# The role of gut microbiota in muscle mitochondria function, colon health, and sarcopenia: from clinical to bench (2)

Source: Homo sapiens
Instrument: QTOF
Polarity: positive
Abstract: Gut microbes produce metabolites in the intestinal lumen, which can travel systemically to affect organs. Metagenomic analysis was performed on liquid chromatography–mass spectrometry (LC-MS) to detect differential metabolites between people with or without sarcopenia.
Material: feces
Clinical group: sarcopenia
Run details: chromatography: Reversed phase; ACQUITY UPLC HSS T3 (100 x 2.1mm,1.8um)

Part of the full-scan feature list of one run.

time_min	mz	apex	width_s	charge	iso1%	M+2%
4.57	826.498	9.0e2	4	2	72	-
4.57	214.108	5.4e2	4	-	-	-
4.57	265.142	3.5e2	9	-	-	-
4.57	339.177	2.9e2	4	-	-	-
4.58	81.070	5.3e2	11	-	-	-
4.58	196.097	4.4e2	4	-	-	-
4.58	308.185	4.1e2	2	-	-	-
4.58	179.107	3.0e2	4	-	-	-
4.58	123.081	3.0e2	8	-	-	-
4.58	79.055	2.6e2	3	-	-	-
4.58	848.512	5.3e2	5	2	77	-
4.58	332.995	4.0e2	4	-	-	-
4.58	325.160	3.1e2	2	-	-	-
4.58	219.138	2.8e2	4	-	-	-
4.59	257.009	9.0e2	4	-	-	-
4.59	850.988	6.4e2	3	2	71	-
4.59	475.247	3.9e2	3	-	-	-
4.60	371.157	5.1e2	4	-	-	-
4.60	416.300	4.7e2	2	-	-	-
4.61	357.118	1.5e3	3	-	-	-
4.61	235.027	1.4e3	4	-	-	-
4.61	175.006	1.2e3	4	-	-	-
4.61	333.041	1.1e3	3	-	-	-
4.61	194.081	1.1e3	2	-	-	-
4.61	224.092	7.4e2	4	-	-	-
4.61	409.026	5.9e2	3	-	-	-
4.61	349.174	5.3e2	5	-	-	-
4.61	337.132	5.3e2	3	-	-	-
4.61	163.006	4.7e2	3	-	-	-
4.61	233.048	4.4e2	2	-	-	-
4.61	196.997	3.3e2	2	-	-	-
4.62	301.154	1.3e3	3	-	-	-
4.62	166.087	8.9e2	3	-	-	-
4.62	343.161	8.2e2	3	-	-	-
4.62	180.102	5.3e2	5	-	-	-
4.62	381.159	5.3e2	2	-	-	-
4.62	609.322	5.2e2	8	-	-	-
4.62	224.186	5.1e2	4	-	-	-
4.62	873.000	4.2e2	3	-	-	-
4.62	133.086	3.5e2	4	-	-	-
4.62	870.523	3.1e2	2	2	107	-
4.62	468.306	3.0e2	3	-	-	-
4.62	151.096	8.6e2	4	-	-	-
4.62	325.155	4.9e2	4	-	-	-
4.62	91.055	3.4e2	4	-	-	-
4.63	245.115	4.4e2	4	-	-	-
4.63	269.137	2.9e2	3	-	-	-
4.64	300.217	1.2e3	4	-	-	-
4.64	235.132	6.2e2	17	-	-	-
4.64	196.133	6.2e2	4	-	-	-
4.64	213.148	3.8e2	11	-	-	-
4.64	307.152	3.5e2	11	-	-	-
4.65	388.174	7.2e2	4	-	-	-
4.65	349.198	4.6e2	16	-	-	-
4.65	227.126	4.2e2	4	-	-	-
4.66	241.143	3.7e2	10	-	-	-
4.67	303.134	1.1e3	2	-	-	-
4.67	335.159	7.1e2	2	-	-	-
4.67	251.164	6.5e2	3	-	-	-
4.67	104.993	4.4e2	4	-	-	-
4.67	199.133	3.6e2	9	-	-	-
4.67	102.969	3.0e2	4	-	-	-
4.67	357.141	6.0e2	2	-	-	-
4.67	249.149	2.6e2	5	-	-	-
4.68	183.078	1.6e3	3	-	-	-
4.68	205.060	1.1e3	2	-	-	-
4.68	155.047	6.8e2	2	-	-	-
4.68	127.015	4.3e2	2	-	-	-
4.68	262.981	2.8e2	4	-	-	-
4.72	315.136	8.0e2	7	2	36	-
4.73	635.279	4.7e2	7	-	-	-
4.74	931.452	4.6e2	2	-	-	-
4.75	357.118	4.9e2	2	-	-	-
4.79	102.969	3.0e2	8	-	-	-
4.81	82.998	4.1e2	29	-	-	-
4.82	211.133	6.8e2	6	-	-	-
4.82	643.308	5.7e2	6	-	-	-
4.83	311.146	5.8e2	2	-	-	-
4.85	175.028	3.5e2	11	-	-	-
4.85	239.163	2.5e2	4	-	-	-
4.87	312.217	2.4e2	2	-	-	-
4.87	181.122	5.1e2	31	-	-	-
4.87	589.301	5.0e2	23	-	-	-
4.87	223.132	2.9e2	4	-	-	-
4.91	300.217	4.5e2	5	-	-	-
4.91	267.157	3.2e2	4	-	-	-
4.91	277.139	2.6e2	3	-	-	-
4.92	199.133	3.7e2	11	-	-	-
4.93	355.163	1.6e3	3	1	19	-
4.93	209.104	1.5e3	3	-	-	-
4.93	301.154	9.7e2	3	-	-	-
4.93	403.161	7.4e2	3	-	-	-
4.93	240.123	5.5e2	3	-	-	-
4.93	232.094	5.4e2	2	-	-	-
4.94	114.948	3.5e2	11	-	-	-
4.97	351.191	9.3e2	6	-	-	-
4.97	255.065	6.0e2	3	-	-	-
4.97	322.201	5.3e2	3	-	-	-
4.98	382.222	8.7e2	3	-	-	-
4.98	404.203	8.5e2	2	-	-	-
